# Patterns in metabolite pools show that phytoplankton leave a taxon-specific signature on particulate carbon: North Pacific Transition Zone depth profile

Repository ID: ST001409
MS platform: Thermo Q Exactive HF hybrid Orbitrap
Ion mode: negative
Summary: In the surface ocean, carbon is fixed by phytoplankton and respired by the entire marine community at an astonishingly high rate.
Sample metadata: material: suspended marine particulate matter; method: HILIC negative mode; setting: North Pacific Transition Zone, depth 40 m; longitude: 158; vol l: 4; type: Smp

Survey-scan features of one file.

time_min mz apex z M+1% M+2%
7.18 82.040 3.0e5 - - -
7.18 60.957 2.7e5 - - -
7.18 128.035 1.1e5 - - -
7.18 140.071 9.3e4 - - -
7.20 80.916 1.6e5 - - -
7.21 213.073 1.2e5 - - -
7.23 428.838 2.3e5 - - -
7.23 120.056 1.4e5 - - -
7.24 61.009 1.9e5 - - -
7.24 98.024 1.0e5 - - -
7.26 90.970 1.4e5 - - -
7.27 115.075 4.2e5 - - -
7.35 171.066 1.8e5 - - -
7.35 203.834 1.1e5 - - -
7.35 160.911 1.0e5 - - -
7.36 91.029 4.0e5 - - -
7.36 76.969 1.9e5 - - -
7.37 135.029 1.4e5 - - -
7.37 163.062 1.1e5 - - -
7.39 128.035 1.2e5 - - -
7.40 138.019 1.3e5 - - -
7.40 158.911 1.3e5 - - -
7.42 61.998 2.0e5 - - -
7.42 117.074 1.4e5 - - -
7.42 184.109 1.3e5 - - -
7.43 60.957 2.9e5 - - -
7.43 131.084 2.3e5 - - -
7.43 100.960 2.0e5 - - -
7.43 60.974 1.9e5 - - -
7.43 88.039 1.2e5 - - -
7.45 179.075 2.8e5 - - -
7.45 256.087 2.6e5 - - -
7.45 123.055 1.8e5 - - -
7.45 88.003 1.2e5 - - -
7.46 164.035 1.4e5 - - -
7.46 205.832 9.3e4 - - -
7.48 139.051 2.1e5 - - -
7.51 162.077 4.7e5 - - -
7.51 124.051 2.6e5 - - -
7.51 159.077 2.5e5 - - -
7.51 102.055 2.0e5 - - -
7.51 98.966 1.9e5 - - -
7.51 130.930 1.1e5 - - -
7.51 118.050 7.3e4 - - -
7.54 165.040 1.2e5 - - -
7.55 151.062 3.2e5 - - -
7.55 61.018 2.9e5 - - -
7.55 86.024 2.1e5 - - -
7.55 283.134 1.9e5 - - -
7.55 81.045 1.7e5 - - -
7.55 199.037 1.4e5 - - -
7.55 90.970 1.4e5 - - -
7.55 147.029 1.2e5 - - -
7.57 72.992 1.7e5 - - -
7.57 131.090 1.5e5 - - -
7.57 135.029 1.4e5 - - -
7.57 284.268 9.9e4 - - -
7.57 119.034 8.3e4 - - -
7.58 98.024 1.0e5 - - -
7.59 92.024 2.2e5 - - -
7.59 157.015 1.4e5 - - -
7.59 140.071 1.2e5 - - -
7.61 227.562 2.0e5 - - -
7.62 60.948 4.6e5 - - -
7.62 61.037 1.6e5 - - -
7.62 112.985 1.5e5 - - -
7.64 137.940 1.2e5 - - -
7.65 88.003 7.0e4 - - -
7.67 266.090 3.4e5 - - -
7.67 326.059 2.1e5 - - -
7.69 125.990 2.9e5 - - -
7.70 61.002 4.4e5 - - -
7.70 194.868 3.0e5 - - -
7.70 227.566 2.5e5 - - -
7.71 272.973 4.4e5 - - -
7.71 116.928 1.5e5 - - -
7.71 122.975 1.2e5 - - -
7.71 187.061 9.1e4 - - -
7.73 61.010 2.3e5 - - -
7.74 91.029 2.2e5 - - -
7.74 82.029 2.1e5 - - -
7.74 81.045 1.5e5 - - -
7.76 87.044 4.7e5 - - -
7.76 60.974 1.9e5 - - -
7.79 61.998 2.1e5 - - -
7.79 203.834 1.4e5 - - -
7.80 171.139 1.7e5 - - -
7.80 72.992 1.5e5 - - -
7.80 127.897 1.2e5 - - -
7.82 105.935 4.9e5 - - -
7.82 60.979 1.9e5 - - -
7.83 381.204 1.3e5 - - -
7.85 91.039 1.6e5 - - -
7.85 256.237 1.2e5 - - -
7.87 61.027 3.7e5 - - -
7.87 196.867 3.0e5 - - -
7.87 98.024 1.9e5 - - -
7.90 60.957 3.0e5 - - -
7.91 109.005 3.0e5 - - -
7.93 61.037 1.5e5 - - -
7.94 267.074 2.4e5 - - -
7.94 124.051 1.4e5 - - -
7.96 227.563 2.2e5 - - -
7.96 137.043 2.0e5 - - -
7.97 80.916 1.3e5 - - -
8.00 227.566 1.9e5 - - -
8.00 81.045 1.6e5 - - -
8.02 154.050 3.6e5 - - -
8.02 137.940 8.7e4 - - -
8.03 60.957 4.2e5 - - -
8.03 388.039 1.9e5 - - -
8.03 273.416 9.7e4 - - -
8.03 117.018 8.8e4 - - -
8.05 143.034 1.5e5 - - -
8.06 328.906 1.4e5 - - -
8.06 140.071 1.4e5 - - -
8.08 346.873 3.4e5 - - -
8.08 203.834 1.9e5 - - -
8.08 122.975 1.5e5 - - -
8.09 127.897 1.7e5 - - -
8.09 92.024 1.6e5 - - -
8.09 171.067 1.6e5 - - -
8.09 111.056 1.3e5 - - -
8.12 84.008 3.7e5 - - -
8.12 82.040 2.3e5 - - -
8.12 216.830 1.9e5 - - -
8.12 86.024 1.8e5 - - -
8.13 61.009 2.1e5 - - -
8.13 114.019 1.2e5 - - -
8.13 238.109 1.2e5 - - -
8.15 326.060 1.5e5 - - -
8.16 138.019 1.4e5 - - -
8.18 131.036 2.9e5 - - -
8.18 61.005 1.7e5 - - -
8.18 136.051 1.7e5 - - -
8.18 116.928 1.6e5 - - -
8.18 160.911 1.0e5 - - -
8.19 91.039 1.4e5 - - -
8.21 250.991 3.2e5 - - -
8.21 348.870 2.3e5 - - -
8.21 60.976 1.5e5 - - -
8.21 98.024 1.5e5 - - -
8.21 99.019 1.3e5 - - -
8.22 61.003 3.8e5 - - -
8.22 60.957 3.2e5 - - -
8.22 215.074 9.1e4 - - -
8.24 68.013 1.9e5 - - -
8.24 205.832 1.6e5 - - -
8.24 110.035 1.6e5 - - -
8.24 143.034 1.1e5 - - -
8.25 242.079 4.5e5 - - -
8.25 145.051 2.7e5 - - -
8.25 81.045 1.9e5 - - -
8.25 346.082 1.7e5 - - -
8.25 103.998 1.6e5 - - -
8.25 157.015 1.4e5 - - -
8.25 107.044 1.3e5 - - -
8.27 107.933 2.4e5 - - -
8.27 140.071 1.8e5 - - -
8.27 60.979 1.7e5 - - -
8.28 61.027 3.3e5 - - -
8.28 60.974 1.7e5 - - -
8.30 239.140 1.7e5 - - -
8.30 137.940 1.3e5 - - -
8.30 111.019 1.1e5 - - -
8.33 151.039 1.3e5 - - -
8.34 101.023 2.7e5 - - -
8.37 61.036 3.2e5 - - -
8.37 135.029 9.8e4 - - -
8.39 361.131 1.7e5 - - -
8.39 61.037 1.6e5 - - -
8.39 213.073 1.1e5 - - -
8.40 133.015 2.1e5 - - -
8.40 160.097 2.0e5 - - -
8.42 560.877 3.3e5 - - -
8.42 426.839 2.7e5 - - -
8.42 169.098 1.4e5 - - -
8.43 238.109 1.5e5 - - -
8.43 206.047 1.1e5 - - -
8.43 80.011 1.0e5 - - -
8.45 60.967 4.5e5 - - -
8.45 172.024 1.4e5 - - -
8.46 151.045 1.6e5 - - -
8.46 105.045 1.5e5 - - -
8.46 129.055 1.5e5 - - -
8.46 96.008 1.1e5 - - -
8.48 91.029 3.6e5 - - -
8.48 157.051 3.0e5 - - -
8.48 120.056 3.0e5 - - -
8.48 134.035 2.7e5 - - -
8.48 82.040 2.5e5 - - -
8.48 118.040 2.4e5 - - -
8.48 159.067 2.0e5 - - -
8.48 133.051 2.0e5 - - -
8.49 92.024 2.7e5 - - -
8.49 266.742 2.0e5 - - -
8.49 124.051 1.8e5 - - -
8.49 147.029 1.6e5 - - -
8.51 157.015 8.4e4 - - -
8.52 260.781 3.3e5 - - -
8.52 268.740 1.9e5 - - -
8.52 88.003 1.2e5 - - -
8.54 256.785 3.5e5 - - -
8.54 256.086 2.9e5 - - -
8.57 145.051 4.2e5 - - -
8.57 134.035 2.7e5 - - -
8.57 311.698 2.6e5 - - -
8.57 81.045 1.6e5 - - -
8.57 123.055 1.5e5 - - -
8.57 98.024 1.3e5 - - -
8.58 185.022 2.1e5 - - -
8.58 71.013 1.8e5 - - -
8.58 315.694 1.4e5 - - -
8.60 313.696 3.2e5 - - -
8.60 307.678 2.8e5 - - -
8.61 394.818 3.9e5 - - -
8.64 178.844 3.6e5 - - -
8.64 180.842 3.6e5 - - -
8.64 178.087 2.4e5 - - -
8.64 219.898 2.4e5 - - -
8.64 175.061 2.0e5 - - -
8.64 171.139 1.9e5 - - -
8.64 60.974 1.7e5 - - -
8.64 196.065 1.6e5 - - -
8.64 298.687 1.5e5 - - -
8.64 138.019 1.4e5 - - -
8.66 319.933 2.0e5 - - -
8.67 221.896 4.2e5 - - -
8.67 240.006 1.3e5 - - -
8.67 124.121 1.3e5 - - -
8.67 143.034 1.3e5 - - -
8.69 60.957 4.0e5 - - -
8.69 61.998 2.3e5 - - -
8.69 223.894 2.2e5 - - -
8.69 300.009 2.0e5 - - -
8.69 95.979 1.5e5 - - -
8.70 138.022 4.2e5 - - -
8.70 60.957 3.0e5 - - -
8.70 302.918 1.9e5 - - -
8.70 238.009 1.3e5 - - -
8.70 102.055 1.3e5 - - -
8.72 178.893 1.3e5 - - -
8.73 149.045 2.3e5 - - -
8.73 227.566 1.6e5 - - -
8.73 78.905 1.5e5 - - -
8.79 72.992 1.2e5 - - -
8.81 101.035 1.8e5 - - -
8.82 115.039 2.1e5 - - -
8.82 100.985 2.1e5 - - -
8.82 276.821 1.2e5 - - -
8.85 158.844 4.4e5 - - -
8.85 76.969 1.3e5 - - -
8.87 177.869 4.2e5 - - -
8.87 80.929 2.6e5 - - -
8.87 143.920 2.4e5 - - -
8.87 124.121 1.5e5 - - -
8.88 81.103 2.2e5 - - -
8.88 175.871 2.0e5 - - -
8.88 79.099 2.0e5 - - -
8.88 171.139 1.8e5 - - -
8.90 78.931 1.9e5 - - -
8.90 129.091 1.7e5 - - -
8.91 227.563 2.9e5 - - -
8.91 129.038 2.0e5 - - -
8.91 98.966 1.7e5 - - -
8.91 157.015 1.3e5 - - -
8.93 94.913 2.1e5 - - -
8.93 179.867 1.9e5 - - -
8.93 266.741 1.7e5 - - -
8.93 276.821 1.4e5 - - -
8.94 144.921 2.1e5 - - -
8.94 234.920 1.7e5 - - -
8.94 126.921 1.4e5 - - -
8.94 274.823 1.3e5 - - -
8.96 61.027 3.5e5 - - -
8.96 93.045 2.8e5 - - -
8.97 61.009 2.0e5 - - -
8.97 119.034 1.3e5 - - -
8.99 85.028 1.6e5 - - -
9.00 153.066 4.3e5 - - -
9.00 252.885 1.3e5 - - -
9.02 312.920 1.6e5 - - -
9.02 298.687 1.4e5 - - -
9.03 296.689 2.1e5 - - -
9.03 157.015 1.5e5 - - -
9.05 145.051 3.9e5 - - -
9.05 96.911 2.9e5 - - -
9.05 94.913 2.3e5 - - -
9.05 92.024 2.3e5 - - -
9.06 132.056 2.9e5 - - -
9.06 91.029 2.7e5 - - -
9.06 88.003 1.5e5 - - -
9.09 162.840 4.5e5 - - -
9.09 193.982 1.9e5 - - -
9.09 273.909 1.9e5 - - -
9.09 316.916 1.7e5 - - -
9.11 314.918 3.3e5 - - -
9.11 61.036 2.8e5 - - -
9.11 277.905 2.0e5 - - -
9.11 232.922 1.9e5 - - -
9.11 258.909 1.3e5 - - -
9.12 195.980 2.1e5 - - -
9.12 60.974 2.0e5 - - -
9.14 275.907 3.2e5 - - -
9.14 219.898 2.2e5 - - -
9.14 101.035 1.5e5 - - -
9.14 189.040 1.4e5 - - -
9.14 165.040 9.6e4 - - -
9.15 313.696 2.4e5 - - -
9.17 109.005 3.8e5 - - -
9.17 138.022 2.7e5 - - -
9.17 61.010 1.4e5 - - -
9.17 143.034 9.4e4 - - -
9.18 116.071 4.7e5 - - -
9.18 61.004 2.1e5 - - -
9.20 61.027 3.4e5 - - -
9.21 393.914 1.2e5 - - -
9.21 151.039 9.8e4 - - -
9.23 60.957 3.0e5 - - -
9.24 311.698 3.1e5 - - -
9.24 169.098 9.3e4 - - -
9.26 256.785 2.9e5 - - -
9.26 157.051 1.8e5 - - -
9.26 165.040 7.2e4 - - -
9.27 239.140 9.9e4 - - -
9.27 116.927 7.1e4 - - -
9.29 260.781 3.2e5 - - -
9.29 266.741 2.1e5 - - -
9.29 268.740 1.7e5 - - -
9.30 90.970 3.2e5 - - -
9.30 82.040 1.5e5 - - -
9.30 76.969 1.3e5 - - -
9.30 130.086 1.2e5 - - -
9.32 339.905 4.4e5 - - -
9.32 151.025 2.6e5 - - -
9.32 227.564 2.3e5 - - -
9.32 135.944 1.8e5 - - -
9.33 81.045 1.2e5 - - -
9.35 61.009 1.5e5 - - -
9.35 94.913 1.2e5 - - -
9.36 147.029 1.3e5 - - -
9.38 214.833 3.1e5 - - -
9.38 212.835 2.8e5 - - -
9.38 123.055 2.2e5 - - -
9.38 82.029 2.1e5 - - -
9.38 124.051 1.9e5 - - -
9.38 206.047 1.4e5 - - -
9.38 377.143 1.3e5 - - -
9.38 150.067 1.3e5 - - -
9.38 225.796 8.6e4 - - -
9.39 216.831 1.2e5 - - -
9.39 122.035 1.0e5 - - -
9.41 259.732 3.6e5 - - -
9.41 127.896 2.2e5 - - -
9.41 64.000 1.4e5 - - -
9.42 257.734 3.9e5 - - -
9.42 223.798 2.4e5 - - -
9.42 101.023 2.0e5 - - -
9.42 98.024 1.6e5 - - -
9.42 255.736 1.4e5 - - -
9.42 91.039 1.0e5 - - -
9.44 115.076 4.7e5 - - -
9.44 146.045 2.0e5 - - -
9.44 227.560 1.7e5 - - -
9.44 350.868 1.2e5 - - -
9.44 116.928 1.1e5 - - -
9.44 95.979 1.1e5 - - -
9.46 261.730 2.1e5 - - -
9.47 93.034 2.2e5 - - -
9.47 221.801 1.9e5 - - -
9.47 88.003 1.5e5 - - -
9.47 138.019 1.4e5 - - -
9.47 130.087 1.3e5 - - -
9.47 76.969 1.3e5 - - -
9.49 91.029 4.5e5 - - -
9.49 215.782 3.3e5 - - -
9.49 121.029 3.1e5 - - -
9.49 131.036 2.9e5 - - -
9.49 134.035 2.8e5 - - -
9.49 92.024 2.8e5 - - -
9.49 130.040 2.5e5 - - -
9.49 171.067 2.4e5 - - -
9.49 157.050 2.1e5 - - -
9.49 103.998 1.7e5 - - -
9.49 85.028 1.5e5 - - -
9.49 86.024 1.5e5 - - -
9.49 163.062 1.4e5 - - -
9.49 217.779 1.4e5 - - -
9.49 137.035 9.7e4 - - -
9.49 117.018 9.0e4 - - -
9.50 249.971 1.2e5 - - -
9.50 171.139 1.1e5 - - -
9.50 72.992 1.1e5 - - -
9.52 140.071 1.5e5 - - -
9.52 143.034 1.0e5 - - -
9.53 165.019 2.6e5 - - -
9.53 182.810 9.9e4 - - -
9.53 260.981 9.8e4 - - -
9.56 211.786 2.4e5 - - -
9.56 89.023 1.8e5 - - -
